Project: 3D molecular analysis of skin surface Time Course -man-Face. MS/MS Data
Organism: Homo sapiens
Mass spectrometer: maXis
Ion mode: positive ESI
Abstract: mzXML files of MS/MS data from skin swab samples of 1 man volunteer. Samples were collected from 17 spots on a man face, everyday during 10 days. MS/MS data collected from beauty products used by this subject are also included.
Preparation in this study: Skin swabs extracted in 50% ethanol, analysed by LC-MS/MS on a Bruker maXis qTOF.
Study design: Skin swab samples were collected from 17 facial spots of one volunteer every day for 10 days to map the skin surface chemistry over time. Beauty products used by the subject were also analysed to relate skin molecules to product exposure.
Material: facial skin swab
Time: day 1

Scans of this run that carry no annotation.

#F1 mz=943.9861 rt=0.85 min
mz        Abund
367.838   18
611.770   11
651.653   23
673.972   17
685.007   7
704.648   12
708.034   19
774.516   20
844.009   17
912.780   14
927.335   14
927.735   26
940.985   18
943.998   100

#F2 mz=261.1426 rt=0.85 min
mz        Abund
144.085   42
148.063   42
198.128   25
203.032   33
203.086   35
213.013   48
215.150   34
233.059   47
242.158   37
243.129   53
243.153   43
244.119   40
257.926   49
261.144   100

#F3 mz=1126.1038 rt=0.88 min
mz        Abund
118.061   51
144.085   43
188.065   45
198.080   40
203.106   39
205.098   100
206.101   55
396.976   44
651.862   49
703.703   47
833.490   42
848.264   38
918.097   38
986.175   40

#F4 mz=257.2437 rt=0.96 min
mz        Abund
95.087    51
124.006   45
127.146   47
163.073   57
196.992   48
201.120   57
215.031   46
218.974   47
230.088   49
232.100   47
240.986   46
243.138   100
244.919   44
257.243   73

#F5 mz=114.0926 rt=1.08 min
mz        Abund
91.001    3
114.092   100

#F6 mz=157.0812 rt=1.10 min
mz        Abund
87.874    18
110.071   44
111.073   42
113.965   94
124.972   30
128.990   30
132.078   40
141.088   13
155.118   32
157.084   100

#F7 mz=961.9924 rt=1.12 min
mz        Abund
154.101   20
371.093   28
373.351   18
410.028   19
462.773   22
618.983   16
693.833   17
705.303   22
706.795   19
736.050   16
788.933   19
958.022   17
959.291   23
959.973   100

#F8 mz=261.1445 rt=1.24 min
mz        Abund
86.055    41
130.051   34
132.101   65
150.056   39
171.938   41
198.113   46
199.104   31
205.099   38
213.088   36
223.202   41
244.120   100
247.035   31
250.879   36
261.143   75

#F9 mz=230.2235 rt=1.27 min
mz        Abund
91.066    42
116.074   40
118.090   100
127.989   42
128.952   41
138.099   41
141.957   44
144.004   41
146.123   40
170.043   41
183.114   65
184.125   52
186.961   47
207.140   52

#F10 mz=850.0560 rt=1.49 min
mz        Abund
391.983   39
431.939   31
435.014   43
477.162   32
480.006   33
531.993   34
564.035   35
593.008   30
676.010   44
717.935   37
751.580   30
807.755   40
808.004   100
850.048   61

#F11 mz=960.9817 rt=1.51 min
mz        Abund
304.908   37
358.968   100
427.953   35
433.521   52
492.112   35
566.235   53
637.742   73
761.851   58
780.043   58
848.805   66
849.326   66
889.451   32
957.112   29
957.974   29

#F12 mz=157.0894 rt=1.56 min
mz        Abund
99.941    100
111.008   43
116.974   56
124.998   92
128.070   67
141.962   59

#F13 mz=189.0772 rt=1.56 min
mz        Abund
115.054   39
116.933   41
117.058   77
118.065   46
122.867   46
143.074   40
144.078   63
146.029   46
146.055   100
170.963   41
172.092   56
187.089   47
187.171   54
189.073   44

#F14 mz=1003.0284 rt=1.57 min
mz        Abund
511.005   24
535.920   40
592.069   28
634.840   20
736.964   21
751.629   35
897.119   30
902.689   22
903.030   30
905.202   26
922.983   30
943.931   25
943.990   100
944.987   29

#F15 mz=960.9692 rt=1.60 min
mz        Abund
188.070   86
381.899   59
574.277   57
730.285   59
736.013   53
807.484   59
815.012   43
854.008   48
866.881   57
887.927   69
931.177   83
940.968   100
944.005   81
957.986   93

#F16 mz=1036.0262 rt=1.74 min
mz        Abund
353.076   47
577.744   47
677.916   35
684.836   54
697.514   39
705.907   28
809.227   31
813.189   31
857.944   28
884.881   51
943.981   100
945.006   27
945.883   42
947.267   30

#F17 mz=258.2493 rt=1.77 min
mz        Abund
78.090    87
101.058   93
120.988   87
129.047   80
131.978   87
132.102   100
165.030   72
171.138   74
198.108   80
235.005   96
237.053   48
244.116   50

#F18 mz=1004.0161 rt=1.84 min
mz        Abund
477.149   44
484.017   53
581.294   40
689.144   42
699.002   48
789.968   36
812.150   55
818.936   67
853.204   63
882.543   37
915.031   38
943.988   100
945.011   63
946.004   37

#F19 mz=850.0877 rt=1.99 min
mz        Abund
184.222   49
210.918   29
258.969   24
261.136   34
261.924   31
348.792   69
429.935   40
452.945   36
460.020   30
672.867   36
676.967   27
808.021   100
808.983   29
847.355   29

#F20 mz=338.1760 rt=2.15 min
mz        Abund
129.978   66
175.050   93
219.092   71
220.003   56
242.933   41
275.069   68
281.186   49
284.950   34
293.132   39
296.138   68
299.194   47
305.103   86
313.133   100
336.177   41

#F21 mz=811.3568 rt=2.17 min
mz        Abund
110.067   84
134.999   88
198.055   88
248.963   67
263.130   61
354.809   57
358.022   73
414.259   76
479.849   55
490.224   53
530.722   82
707.118   100
708.288   76
739.083   47

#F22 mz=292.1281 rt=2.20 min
mz        Abund
106.075   63
120.083   51
130.066   29
136.079   44
140.925   39
166.085   100
182.094   39
207.071   67
232.097   40
234.062   47
245.109   44
247.126   52
277.126   45
278.114   33

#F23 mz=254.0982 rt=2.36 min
mz        Abund
139.107   80
160.932   59
162.923   56
185.982   80
191.062   59
193.010   100
195.064   66
204.954   58
208.092   64
216.999   80
219.213   73
234.946   80
238.225   63
252.132   61

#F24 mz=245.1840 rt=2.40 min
mz        Abund
83.032    21
132.102   29
143.989   21
156.958   22
167.105   23
183.944   22
185.080   21
197.125   57
223.113   32
224.030   22
228.151   22
243.130   39
243.187   30
245.188   100

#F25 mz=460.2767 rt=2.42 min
mz        Abund
112.078   41
167.123   41
213.164   36
260.156   41
271.116   36
282.058   33
305.148   31
313.976   41
390.869   47
413.210   43
439.175   51
450.470   48
458.766   43
460.272   100

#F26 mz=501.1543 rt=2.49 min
mz        Abund
116.072   37
145.100   55
153.063   38
191.040   42
289.273   39
392.271   41
405.299   38
455.184   37
468.274   42
471.143   43
491.224   42
498.734   59
499.303   41
501.157   100

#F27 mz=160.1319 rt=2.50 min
mz        Abund
117.956   30
125.063   61
125.986   44
141.959   36
160.131   100

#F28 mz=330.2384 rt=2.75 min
mz        Abund
105.040   29
126.868   28
138.071   34
165.097   29
171.147   83
199.145   100
214.165   38
215.150   32
231.168   71
236.067   31
278.174   30
288.086   34
313.193   32
324.157   32

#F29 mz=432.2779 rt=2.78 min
mz        Abund
115.043   56
139.996   47
160.082   54
182.083   59
188.070   52
215.095   58
295.132   46
307.105   45
320.163   48
325.064   48
387.810   75
415.257   100
416.214   51
423.817   47

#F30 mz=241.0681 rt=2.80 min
mz        Abund
123.039   47
128.954   52
146.998   51
148.085   51
181.048   57
183.098   55
184.063   48
217.014   47
220.130   46
222.035   47
223.209   50
225.152   53
239.126   100
241.069   95

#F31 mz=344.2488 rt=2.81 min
mz        Abund
145.066   65
146.022   51
155.108   52
184.945   63
185.168   100
187.146   48
209.078   43
215.140   42
233.150   54
244.104   50
281.186   41
305.096   43
307.105   47
317.119   42

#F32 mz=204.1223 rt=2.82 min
mz        Abund
113.967   17
114.037   9
115.980   25
132.111   14
146.101   23
146.973   16
158.119   100
159.129   18
164.032   7
180.990   18
195.058   16
195.086   21

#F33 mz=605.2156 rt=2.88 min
mz        Abund
179.070   38
295.145   37
331.150   40
500.251   44
501.690   40
502.752   43
525.577   44
529.293   44
571.766   41
602.702   49
603.348   58
603.472   87
603.688   44
605.221   100

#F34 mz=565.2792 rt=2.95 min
mz        Abund
195.114   64
245.050   53
330.990   49
441.401   60
499.172   56
512.261   59
519.294   54
523.266   58
526.946   63
535.496   53
563.118   78
563.482   49
563.600   57
565.287   100

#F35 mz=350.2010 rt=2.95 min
mz        Abund
91.053    75
136.077   54
185.125   100
189.104   43
217.113   47
227.157   42
238.118   41
265.074   38
291.790   52
309.152   42
314.904   51
329.041   38
343.172   59
348.223   77

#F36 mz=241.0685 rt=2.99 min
mz        Abund
99.044    22
122.089   35
159.070   46
163.070   25
181.047   38
181.078   33
182.952   33
193.105   26
198.120   25
221.129   30
225.205   26
229.020   39
239.129   30
241.071   100

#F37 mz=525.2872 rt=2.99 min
mz        Abund
125.059   35
153.053   33
170.028   33
181.051   34
199.099   37
293.098   29
344.150   33
424.891   42
515.040   39
515.220   37
518.048   35
522.228   35
522.742   36
525.286   100

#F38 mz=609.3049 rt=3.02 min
mz        Abund
242.124   46
262.124   51
396.219   46
527.019   47
533.458   56
554.260   47
556.296   82
569.522   67
582.039   63
593.862   55
602.453   65
606.485   62
607.049   54
609.305   100

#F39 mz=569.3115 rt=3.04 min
mz        Abund
202.115   17
264.961   14
305.162   19
311.027   15
390.417   16
434.885   16
517.165   16
532.264   18
532.401   18
539.271   14
547.184   14
552.734   15
563.657   17
569.307   100

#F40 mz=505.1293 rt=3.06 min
mz        Abund
107.086   22
113.882   24
140.055   21
177.144   25
197.107   27
263.150   28
267.159   26
280.199   25
361.052   25
463.078   23
496.892   32
500.741   25
503.243   26
505.129   100

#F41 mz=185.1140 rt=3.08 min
mz        Abund
100.931   32
100.966   7
126.964   22
127.079   24
131.973   20
143.958   18
145.104   17
156.143   22
159.982   20
161.966   28
165.092   27
167.031   27
175.002   36
185.115   100

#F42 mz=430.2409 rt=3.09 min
mz        Abund
80.882    55
150.090   43
215.080   42
222.053   46
327.131   44
348.175   49
369.160   54
369.825   67
371.274   42
417.709   61
423.419   52
425.231   60
428.255   61
430.243   100

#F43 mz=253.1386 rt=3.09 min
mz        Abund
105.061   48
121.065   46
123.081   38
140.019   42
149.912   42
157.030   43
161.053   57
163.057   39
181.086   37
195.097   45
207.108   59
251.125   93
251.169   58
253.138   100

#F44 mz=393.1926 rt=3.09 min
mz        Abund
141.062   68
172.067   68
219.150   80
256.012   61
260.148   100
261.158   59
273.184   54
318.914   54
329.186   53
332.182   68
335.142   52
355.087   59
377.214   54
391.235   66

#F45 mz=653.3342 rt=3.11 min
mz        Abund
108.077   45
162.979   45
266.843   54
341.030   55
374.098   48
393.182   52
409.247   45
533.056   71
547.654   62
556.333   45
595.487   48
638.596   44
650.993   61
653.338   100

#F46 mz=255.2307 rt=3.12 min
mz        Abund
143.038   33
183.098   38
185.096   45
186.121   36
191.145   31
207.097   40
208.215   33
211.051   38
219.207   70
236.025   29
236.217   43
237.219   33
253.144   100
253.170   39

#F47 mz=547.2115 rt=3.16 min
mz        Abund
120.088   44
169.856   37
404.342   34
413.267   42
413.696   39
447.531   40
470.547   34
508.978   35
533.858   36
534.042   39
544.051   43
544.803   48
545.328   57
547.208   100

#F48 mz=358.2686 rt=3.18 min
mz        Abund
158.089   23
167.072   22
199.183   100
205.114   20
223.075   26
227.175   58
228.181   24
239.791   28
245.187   23
250.147   30
302.698   29
319.101   24
338.030   26
339.132   25

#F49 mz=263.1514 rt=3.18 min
mz        Abund
97.105    43
125.098   32
145.064   35
171.104   30
177.171   36
205.087   63
209.161   33
217.037   27
227.127   89
228.136   54
229.795   30
241.118   26
245.138   100
247.131   32

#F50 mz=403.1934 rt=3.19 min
mz        Abund
120.874   47
146.063   46
179.131   52
185.112   100
204.126   43
211.127   44
247.057   54
261.155   45
263.088   46
289.138   47
341.232   45
374.028   50
382.256   67
392.389   61

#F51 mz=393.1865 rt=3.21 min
mz        Abund
151.158   47
160.055   40
167.064   40
211.117   40
233.164   64
245.094   44
255.166   53
272.136   41
304.189   50
340.872   58
359.221   44
372.118   86
374.456   46
393.186   100

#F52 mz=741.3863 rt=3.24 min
mz        Abund
120.079   51
137.077   58
240.158   49
249.110   42
628.248   57
635.336   52
677.288   45
737.861   52
738.305   52
738.618   42
738.742   70
739.224   65
739.337   52
741.379   100

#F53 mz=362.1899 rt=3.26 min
mz        Abund
147.007   18
167.018   16
173.041   22
198.125   16
227.052   18
240.136   16
249.154   23
260.175   18
274.063   16
310.076   15
334.009   15
340.993   18
360.160   17
362.192   100

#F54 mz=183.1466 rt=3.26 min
mz        Abund
97.991    39
98.980    48
113.950   50
125.986   42
127.016   41
140.953   39
141.955   52
143.961   59
143.997   54
156.140   100
157.142   37
167.105   48
181.089   50
183.147   41

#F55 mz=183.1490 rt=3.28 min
mz        Abund
97.965    33
98.960    26
98.986    34
102.017   30
109.066   29
110.039   37
121.100   32
126.125   40
141.960   37
156.066   28
156.138   100
159.967   27
181.129   31
183.146   29

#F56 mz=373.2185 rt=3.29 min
mz        Abund
109.062   54
133.103   58
135.112   54
160.080   54
161.094   51
175.160   61
181.083   49
193.163   55
211.168   100
242.263   49
346.858   55
357.709   60
371.152   52
371.199   52

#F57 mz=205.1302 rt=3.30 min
mz        Abund
138.043   14
143.993   12
149.043   8
156.982   8
171.100   21
178.051   11
178.119   55
179.131   8
180.102   11
186.065   13
188.059   9
189.106   12
196.074   13
205.132   100

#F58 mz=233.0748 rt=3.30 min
mz        Abund
101.858   38
103.055   27
132.060   48
149.946   51
167.064   24
194.956   38
213.079   34
219.094   58
219.941   32
231.099   41
233.078   100

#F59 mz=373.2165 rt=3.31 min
mz        Abund
95.994    40
98.022    49
140.137   42
187.100   45
211.171   100
282.968   47
284.154   60
293.145   42
294.899   42
299.049   57
335.112   48
357.713   64
359.688   68
364.958   68

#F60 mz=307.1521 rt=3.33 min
mz        Abund
127.117   17
140.083   17
147.043   18
149.073   21
193.137   23
227.175   18
235.966   19
251.863   18
258.860   20
258.944   21
273.188   21
286.107   18
305.156   20
307.153   100

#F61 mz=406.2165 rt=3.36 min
mz        Abund
135.833   24
151.047   37
156.953   24
176.102   26
217.143   24
268.970   31
345.218   36
373.205   28
395.221   38
395.732   56
403.214   26
403.694   33
404.206   25
406.216   100

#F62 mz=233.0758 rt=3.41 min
mz        Abund
113.074   15
130.960   16
147.120   23
153.896   15
155.105   18
159.064   22
167.028   17
172.071   18
193.145   18
205.091   19
216.112   22
223.095   19
231.264   18
233.079   100

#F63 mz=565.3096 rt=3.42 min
mz        Abund
167.121   82
194.103   70
213.152   70
229.123   70
229.189   72
261.127   79
371.147   75
392.216   100
483.198   79
505.786   72
517.495   87
522.915   75
534.005   78
556.281   73

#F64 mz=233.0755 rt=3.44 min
mz        Abund
116.952   64
135.052   67
155.058   92
165.127   97
167.064   56
178.040   67
193.115   77
201.097   94
213.106   70
219.077   71
222.935   100
230.964   67
231.055   73
231.164   67

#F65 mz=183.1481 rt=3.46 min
mz        Abund
96.122    11
97.966    37
99.076    36
127.092   32
140.946   20
141.091   33
145.105   35
156.138   100
157.140   61
159.965   37
160.985   27
163.113   31
181.094   15
181.164   33

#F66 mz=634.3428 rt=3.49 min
mz        Abund
108.085   59
495.043   89
532.622   80
533.753   56
548.810   95
549.305   71
618.959   56
628.942   77
629.656   57
630.365   71
630.720   62
631.310   100
632.366   70
632.666   55

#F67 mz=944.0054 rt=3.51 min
mz        Abund
164.926   90
371.224   88
418.174   73
488.142   72
735.819   73
765.091   100
814.132   73
856.144   73
895.171   82
922.797   83
934.788   78
935.981   73
940.395   73
940.694   97

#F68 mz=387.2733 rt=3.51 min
mz        Abund
110.072   30
148.023   20
155.076   18
205.131   100
206.133   29
225.152   26
263.127   21
267.146   24
293.152   34
326.124   18
327.207   19
358.878   17
384.685   33

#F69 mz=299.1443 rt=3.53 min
mz        Abund
93.863    30
118.062   41
147.014   33
165.074   30
174.129   33
199.073   39
199.152   41
241.134   37
256.235   41
257.251   32
280.176   31
281.177   33
297.158   46
299.141   100

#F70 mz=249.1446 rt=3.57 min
mz        Abund
97.993    58
140.078   38
193.084   37
220.091   45
247.098   49
247.126   45
249.144   100

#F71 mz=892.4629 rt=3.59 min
mz        Abund
120.109   79
135.002   70
147.113   69
279.121   61
286.137   67
296.121   77
299.087   63
299.118   64
662.889   67
750.631   99
783.403   93
804.223   61
890.181   100
890.929   64

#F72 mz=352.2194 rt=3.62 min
mz        Abund
156.039   100
209.267   95
223.780   48
235.102   60
241.966   67
253.112   50
275.108   47
277.185   60
291.070   60
316.229   67
317.175   57
319.191   48
350.221   55
352.223   52

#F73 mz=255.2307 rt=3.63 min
mz        Abund
125.096   100
127.058   28
143.090   30
159.122   41
182.925   46
183.003   41
197.126   29
206.945   35
212.070   32
230.054   47
235.093   38
236.125   43
240.081   42
253.141   63

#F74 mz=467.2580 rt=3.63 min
mz        Abund
149.094   33
195.083   30
232.133   37
251.115   50
252.094   31
268.161   38
276.087   30
291.090   34
293.193   30
306.969   33
323.226   31
464.162   33
465.245   47
467.263   100

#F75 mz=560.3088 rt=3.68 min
mz        Abund
233.175   43
299.153   64
314.148   56
353.211   48
356.179   41
524.227   52
525.622   42
526.997   70
543.183   48
548.713   49
549.824   44
556.789   57
557.818   60
560.315   100

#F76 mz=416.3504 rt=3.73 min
mz        Abund
187.075   39
222.959   39
223.075   44
243.026   58
248.081   49
283.082   40
308.152   39
308.183   45
315.112   40
342.247   39
366.701   55
369.657   52
395.249   43
416.351   100

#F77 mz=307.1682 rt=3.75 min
mz        Abund
131.050   69
139.048   62
179.142   60
187.111   100
213.088   42
213.126   55
231.146   44
231.179   52
258.867   60
266.148   45
271.073   60
289.162   67
305.137   70
305.160   67

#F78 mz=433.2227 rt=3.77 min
mz        Abund
91.053    53
107.050   68
128.061   39
155.103   46
273.145   50
293.213   100
295.221   45
305.186   44
319.167   45
319.298   55
349.193   41
361.171   53
379.179   41
390.133   45

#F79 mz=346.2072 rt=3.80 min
mz        Abund
133.059   72
135.078   70
205.020   61
213.161   75
222.098   100
225.124   74
233.086   60
273.181   75
275.194   79
301.221   84
306.237   91
321.225   72
326.016   60
328.107   60

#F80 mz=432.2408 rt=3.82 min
mz        Abund
182.025   36
192.151   37
235.096   33
237.114   41
264.112   35
265.729   34
272.129   35
278.098   40
293.210   100
294.216   81
307.164   33
398.186   35
423.239   35
432.236   68

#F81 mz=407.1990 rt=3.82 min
mz        Abund
86.071    54
125.025   41
194.112   48
226.956   43
264.151   34
293.206   34
318.221   33
340.126   42
347.028   38
347.176   33
366.156   35
370.166   49
405.203   37
407.202   100

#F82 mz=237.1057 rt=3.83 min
mz        Abund
139.069   83
152.165   75
159.921   47
177.006   68
181.081   81
199.076   11
207.911   75
219.121   64
225.139   100
235.123   17

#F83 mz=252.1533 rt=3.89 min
mz        Abund
78.906    23
113.049   29
170.833   15
175.105   30
182.113   18
195.097   24
212.966   34
217.125   34
225.104   25
236.946   18
249.148   33
250.114   34
252.156   100

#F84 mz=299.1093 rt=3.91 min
mz        Abund
156.098   10
179.024   13
194.101   11
197.062   11
199.090   14
211.059   23
226.207   12
247.198   12
252.126   14
261.216   12
274.142   15
275.115   11
276.110   16
299.110   100

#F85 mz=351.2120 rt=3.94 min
mz        Abund
110.102   17
173.101   16
223.134   9
235.023   11
241.094   8
262.114   7
265.139   11
275.129   11
293.138   12
313.049   8
317.207   11
322.214   10
349.194   21
351.213   100

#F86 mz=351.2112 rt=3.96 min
mz        Abund
155.108   10
169.097   9
187.070   11
208.028   15
250.917   10
277.209   10
292.910   10
293.165   9
317.168   13
337.803   10
349.154   19
349.200   33
349.238   9
351.214   100

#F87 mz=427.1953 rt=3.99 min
mz        Abund
140.078   38
179.086   30
225.112   39
244.931   47
269.019   35
296.257   30
329.102   38
336.235   36
372.148   32
416.892   31
424.286   74
425.273   49
425.334   48
427.194   100

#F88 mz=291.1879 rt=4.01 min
mz        Abund
152.917   76
161.056   100
180.107   62
181.094   83
182.982   69
204.980   62
235.105   64
247.101   72
250.136   62
252.044   78
281.781   74
289.145   72
289.189   74
289.215   81

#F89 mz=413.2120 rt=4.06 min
mz        Abund
109.027   77
135.004   55
155.113   61
207.102   51
209.049   56
235.163   57
245.140   52
267.106   81
356.168   53
357.111   49
374.029   56
390.216   52
393.210   52
409.400   100

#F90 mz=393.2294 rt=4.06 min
mz        Abund
107.090   39
149.027   40
157.065   35
179.104   39
207.134   35
213.114   49
215.191   35
234.188   39
240.152   35
245.138   100
355.222   37
373.228   51
373.263   35
375.219   41

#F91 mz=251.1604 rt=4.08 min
mz        Abund
97.049    9
139.072   10
171.951   12
188.119   13
193.087   10
204.075   8
233.110   8
233.158   18
245.112   11
246.719   10
249.108   11
249.142   15
249.186   8
251.162   100
